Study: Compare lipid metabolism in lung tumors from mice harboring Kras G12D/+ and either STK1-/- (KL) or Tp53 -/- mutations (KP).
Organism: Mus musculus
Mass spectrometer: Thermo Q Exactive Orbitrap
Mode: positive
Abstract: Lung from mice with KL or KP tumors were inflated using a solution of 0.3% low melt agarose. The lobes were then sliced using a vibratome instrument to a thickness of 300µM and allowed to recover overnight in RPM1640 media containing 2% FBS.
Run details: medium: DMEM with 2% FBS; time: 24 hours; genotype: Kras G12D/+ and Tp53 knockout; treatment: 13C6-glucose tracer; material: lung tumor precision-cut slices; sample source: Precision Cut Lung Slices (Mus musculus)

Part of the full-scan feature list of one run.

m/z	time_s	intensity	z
757.595	806	1.7e6	-
869.674	806	7.2e6	1
626.635	807	1.5e6	-
955.851	807	9.3e5	-
806.608	807	2.7e6	-
608.625	807	1.1e6	-
827.628	807	9.7e5	-
595.571	808	2.0e6	-
596.574	808	1.6e6	-
787.606	808	1.2e6	-
649.623	808	7.9e5	-
774.601	809	5.9e6	1
569.514	809	3.5e6	1
573.577	809	3.1e6	-
561.537	809	3.1e6	-
604.602	809	1.4e6	-
617.644	809	9.5e5	-
854.720	809	8.9e5	-
584.614	809	8.4e5	-
566.554	810	8.4e6	1
564.547	810	7.3e6	1
574.581	810	7.3e6	1
576.587	810	6.7e6	1
568.561	810	6.4e6	1
562.540	810	6.4e6	1
578.594	810	6.2e6	1
572.574	810	4.7e6	-
782.607	810	4.5e6	1
580.601	810	4.3e6	1
560.534	810	3.8e6	-
609.618	810	3.1e6	1
572.524	810	3.0e6	1
597.577	810	2.9e6	-
613.631	810	2.8e6	1
605.605	810	2.3e6	1
558.527	810	2.1e6	-
598.581	810	2.1e6	-
603.598	810	2.0e6	-
608.614	810	1.9e6	-
593.564	810	1.3e6	1
1020.802	810	9.8e5	-
878.666	810	8.3e5	-
601.591	810	4.4e6	-
570.567	810	4.2e6	1
599.584	810	4.2e6	1
591.496	810	3.5e6	1
611.624	810	3.5e6	1
615.638	810	2.5e6	-
582.608	810	2.0e6	-
807.611	810	1.7e6	-
832.747	810	8.1e5	-
626.572	810	8.0e5	-
824.653	811	8.4e6	-
800.654	811	6.4e6	1
594.506	811	3.3e6	1
826.660	811	2.0e6	-
559.530	811	1.9e6	-
645.545	811	1.7e6	-
803.664	811	1.7e6	-
758.606	811	1.7e6	-
648.555	811	1.4e6	-
833.750	811	9.0e5	-
797.656	811	8.8e5	-
794.709	811	2.5e6	-
624.556	811	1.5e6	1
796.716	811	1.2e6	-
824.705	811	1.1e6	-
777.610	811	1.1e6	-
857.792	811	1.0e6	-
852.745	811	9.5e5	-
509.493	812	2.3e6	1
786.686	812	2.0e6	-
527.504	812	1.8e6	1
836.697	812	1.4e6	1
888.802	812	1.2e6	-
930.793	812	1.0e6	-
754.576	812	8.7e5	-
656.619	812	8.6e5	-
725.397	812	3.2e6	1
578.513	812	1.6e6	-
941.803	812	1.3e6	-
544.530	812	1.1e6	-
806.761	812	1.0e6	-
624.629	812	9.6e5	-
844.720	813	2.3e6	-
1182.842	814	1.3e6	-
1652.379	814	8.3e5	-
836.728	814	4.4e6	1
830.709	814	3.6e6	1
911.820	814	1.5e6	1
853.748	814	8.7e5	-
974.751	815	4.6e6	1
906.742	815	2.2e6	-
904.795	815	1.6e6	-
744.591	815	1.3e6	-
712.588	815	1.2e6	-
846.724	815	1.0e6	-
579.583	815	9.0e5	-
624.611	815	8.8e5	-
929.791	815	1.7e6	-
